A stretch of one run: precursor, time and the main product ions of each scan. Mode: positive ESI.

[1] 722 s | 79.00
strong (>30%): 63.9979
medium (5-30%): 61.0109 62.0187
weak (<5%): 62.9901

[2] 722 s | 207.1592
strong (>30%): 57.0702 89.0597
medium (5-30%): 53.0025 55.0546 83.0855 101.0962 107.0703 133.0858
weak (<5%): 73.0648 85.0106 130.0866

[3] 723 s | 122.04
strong (>30%): 65.9937 81.0170
medium (5-30%): 56.9651 63.0067
weak (<5%): 64.0145 79.0543

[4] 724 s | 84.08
strong (>30%): 53.0026 56.0498 84.0808
weak (<5%): 59.9011

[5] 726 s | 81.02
strong (>30%): 65.9937 81.0170
medium (5-30%): 63.0067 64.0145
weak (<5%): 64.9859

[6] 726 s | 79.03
strong (>30%): 63.9979
medium (5-30%): 61.0109 62.0187
weak (<5%): 62.9901

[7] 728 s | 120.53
strong (>30%): 63.9980 79.0212
medium (5-30%): 61.0109 80.0246
weak (<5%): 62.0187 62.9902 80.0208

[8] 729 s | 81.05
strong (>30%): 65.9937
medium (5-30%): 63.0067 64.0145 81.0529
weak (<5%): 64.9859

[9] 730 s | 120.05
strong (>30%): 63.9979 79.0212
medium (5-30%): 61.0109
weak (<5%): 62.0187 62.9901

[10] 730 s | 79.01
strong (>30%): 63.9979
medium (5-30%): 61.0109 62.0187
weak (<5%): 62.9902

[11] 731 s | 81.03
strong (>30%): 65.9937
medium (5-30%): 63.0067 64.0145
weak (<5%): 64.9859

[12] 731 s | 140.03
strong (>30%): 98.9842 112.0393
weak (<5%): 53.0026 71.0604 76.0182 79.0212 80.0246 81.0171 94.0287 116.9948

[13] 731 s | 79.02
strong (>30%): 63.9979 79.0212
medium (5-30%): 61.0109 62.0187
weak (<5%): 62.9901

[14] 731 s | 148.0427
strong (>30%): 58.9953 85.0107
medium (5-30%): 76.0216 86.9899 102.0372 105.0006 131.0161 148.0427
weak (<5%): 55.0182 57.9875 61.0109 68.0496 88.0394

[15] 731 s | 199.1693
strong (>30%): 69.0700 111.1169
medium (5-30%): 53.0026 55.0546
weak (<5%): 57.0702 71.0492 83.0855

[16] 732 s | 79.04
strong (>30%): 63.9979
medium (5-30%): 61.0109 62.0187
weak (<5%): 62.9901

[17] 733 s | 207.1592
strong (>30%): 57.0702 89.0597
medium (5-30%): 53.0025 55.0546 83.0854 101.0962 107.0702 130.0862 133.0858
weak (<5%): 67.0543

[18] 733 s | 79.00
strong (>30%): 63.9979
medium (5-30%): 61.0109 62.0187
weak (<5%): 62.9901

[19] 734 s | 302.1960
strong (>30%): 81.0699 102.0914
medium (5-30%): 58.0654 62.0603 79.0543 84.0808 123.1168
weak (<5%): 67.0543 85.0647 95.0856 302.1960

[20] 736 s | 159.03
strong (>30%): 79.0212 81.0170
medium (5-30%): 61.0109 63.0067 63.9980 65.9937 124.0394
weak (<5%): 62.0188 68.0496 72.0444 85.0284 96.0444

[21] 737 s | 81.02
strong (>30%): 65.9937 81.0170
medium (5-30%): 63.0066 64.0145
weak (<5%): 64.9859

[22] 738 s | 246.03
strong (>30%): 61.0109 78.9671
medium (5-30%): 63.9438 89.0055 122.9932
weak (<5%): 58.9952 70.0652 124.0393

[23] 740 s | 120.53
strong (>30%): 63.9980 79.0212
medium (5-30%): 61.0109 80.0245
weak (<5%): 62.0187 80.0207

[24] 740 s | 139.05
strong (>30%): 79.0213
medium (5-30%): 61.0110 61.0399 63.9980
weak (<5%): 62.0187 93.0448 121.0398

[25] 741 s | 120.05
strong (>30%): 63.9979 79.0212
medium (5-30%): 61.0109
weak (<5%): 62.0187

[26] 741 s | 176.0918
strong (>30%): 84.0444
medium (5-30%): 56.0498 85.0284 130.0500 130.0864

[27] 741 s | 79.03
strong (>30%): 63.9979
medium (5-30%): 61.0109 62.0187
weak (<5%): 62.9901

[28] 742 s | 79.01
strong (>30%): 63.9979
medium (5-30%): 61.0109 62.0187
weak (<5%): 62.9902

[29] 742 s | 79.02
strong (>30%): 63.9979 79.0212
medium (5-30%): 61.0109 62.0187
weak (<5%): 62.9901

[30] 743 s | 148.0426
strong (>30%): 58.9953 85.0107
medium (5-30%): 76.0216 86.9900 102.0372 105.0005 131.0162 148.0427
weak (<5%): 55.0182 57.9875 61.0109 88.0393

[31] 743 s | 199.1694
strong (>30%): 69.0700 111.1169
medium (5-30%): 53.0026 55.0546
weak (<5%): 57.0702 67.0544 71.0492 83.0855

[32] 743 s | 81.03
strong (>30%): 65.9937
medium (5-30%): 63.0067 64.0145
weak (<5%): 64.9859

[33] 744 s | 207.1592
strong (>30%): 57.0702 89.0597
medium (5-30%): 53.0025 55.0546 83.0855 101.0962 107.0705
weak (<5%): 59.0494 73.0649 130.0864 133.0860 151.0964

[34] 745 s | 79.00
strong (>30%): 63.9979
medium (5-30%): 61.0109 62.0187
weak (<5%): 62.9902

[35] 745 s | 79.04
strong (>30%): 63.9979
medium (5-30%): 61.0109 62.0187
weak (<5%): 62.9901

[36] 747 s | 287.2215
strong (>30%): 69.0700 111.1168
medium (5-30%): 53.0026 55.0546
weak (<5%): 57.0702 83.0854

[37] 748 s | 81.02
strong (>30%): 65.9937 81.0170
medium (5-30%): 63.0067 64.0145
weak (<5%): 64.9859

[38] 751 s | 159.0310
strong (>30%): 79.0213 81.0171
medium (5-30%): 61.0109 63.0067 63.9980 65.9937 124.0395
weak (<5%): 68.0496 69.0336 72.0445 96.0444 99.0441 112.0394 141.0658 142.0500

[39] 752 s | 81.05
strong (>30%): 65.9937
medium (5-30%): 63.0067 64.0145 81.0529
weak (<5%): 64.9859

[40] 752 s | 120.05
strong (>30%): 63.9979 79.0212
medium (5-30%): 61.0109
weak (<5%): 62.0187 62.9901

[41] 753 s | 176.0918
strong (>30%): 84.0444
medium (5-30%): 56.0498 85.0284 130.0499 130.0650 130.0863
weak (<5%): 58.9953 176.0920

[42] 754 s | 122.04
strong (>30%): 65.9937 81.0170
medium (5-30%): 56.9651 63.0067
weak (<5%): 64.0145 64.9859 79.0542

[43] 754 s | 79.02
strong (>30%): 63.9979 79.0212
medium (5-30%): 61.0109 62.0187
weak (<5%): 62.9901

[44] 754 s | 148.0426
strong (>30%): 58.9953 85.0107
medium (5-30%): 76.0216 86.9899 102.0372 105.0005 131.0162 148.0426
weak (<5%): 55.0182 57.9875 61.0109 64.9275 88.0393

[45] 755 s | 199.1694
strong (>30%): 69.0700 111.1168
medium (5-30%): 53.0026 55.0546
weak (<5%): 57.0702 71.0492 83.0855

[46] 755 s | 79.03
strong (>30%): 63.9979
medium (5-30%): 61.0109 62.0187
weak (<5%): 62.9901

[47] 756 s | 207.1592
strong (>30%): 57.0702 89.0597
medium (5-30%): 53.0026 55.0546 83.0855 101.0961 107.0703 133.0859
weak (<5%): 73.0648 130.0864

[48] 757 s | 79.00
strong (>30%): 63.9979
medium (5-30%): 61.0109 62.0187
weak (<5%): 62.9902

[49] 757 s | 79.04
strong (>30%): 63.9979
medium (5-30%): 61.0109 62.0187
weak (<5%): 62.9901

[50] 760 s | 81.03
strong (>30%): 65.9937
medium (5-30%): 63.0067 64.0145
weak (<5%): 64.9859

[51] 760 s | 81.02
strong (>30%): 65.9937 81.0170
medium (5-30%): 63.0067 64.0145
weak (<5%): 64.9859

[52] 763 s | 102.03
strong (>30%): 61.0399
medium (5-30%): 53.0026 56.9651 58.9953 60.0447 85.0107
weak (<5%): 56.0498 74.0236 74.0600 74.0964

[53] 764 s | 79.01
strong (>30%): 63.9979
medium (5-30%): 61.0109 62.0187
weak (<5%): 62.9901

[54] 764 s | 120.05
strong (>30%): 63.9979 79.0211
medium (5-30%): 61.0109
weak (<5%): 62.0187 62.9901

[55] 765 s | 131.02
strong (>30%): 57.9351 58.9953 61.0109 85.0107 115.9641 116.9719
medium (5-30%): 55.0181 55.9347 57.9874 72.9372 89.0055 90.9476 108.9581 113.9637
weak (<5%): 53.0026 53.0389 59.9667 72.0807 74.9377 84.0444 85.0477 102.9562

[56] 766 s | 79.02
strong (>30%): 63.9979 79.0212
medium (5-30%): 61.0109 62.0187
weak (<5%): 62.9901

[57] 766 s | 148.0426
strong (>30%): 58.9953 85.0107
medium (5-30%): 57.9875 76.0216 86.9899 102.0372 105.0005 131.0162 148.0427
weak (<5%): 55.0182 61.0109 88.0394

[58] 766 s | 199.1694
strong (>30%): 69.0700 111.1169
medium (5-30%): 53.0026 55.0546
weak (<5%): 57.0702 71.0492 83.0855

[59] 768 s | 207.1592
strong (>30%): 57.0702 89.0597
medium (5-30%): 53.0026 55.0546 83.0855 101.0961 107.0704 133.0862
weak (<5%): 59.0495 73.0648 151.0968

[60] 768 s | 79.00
strong (>30%): 63.9979
medium (5-30%): 61.0109 62.0187
weak (<5%): 62.9901

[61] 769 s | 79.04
strong (>30%): 63.9979
medium (5-30%): 61.0109 62.0187
weak (<5%): 62.9901

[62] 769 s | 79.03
strong (>30%): 63.9979
medium (5-30%): 61.0109 62.0187
weak (<5%): 62.9902

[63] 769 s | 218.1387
strong (>30%): 85.0285 99.0441
medium (5-30%): 71.0493 218.1389
weak (<5%): 57.0338 60.0811 84.0808 159.0653

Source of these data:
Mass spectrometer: Q Exactive
Run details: method: MS/MS fragmentation, positive mode; material: metabolite standard mixture 3 (sugars, organic acids, phosphates, nucleotides); run type: standard
Project: Glasgow Polyomics Metabolite Standards (mainly amino acid, sugar, nucleotide, and TCA cycle metabolism) measured with pHILIC and HILIC gradients
Keywords: Metabolite Standards, Reference Compounds, Amino acids, Sugars, TCA cycle intermediates, pHILIC
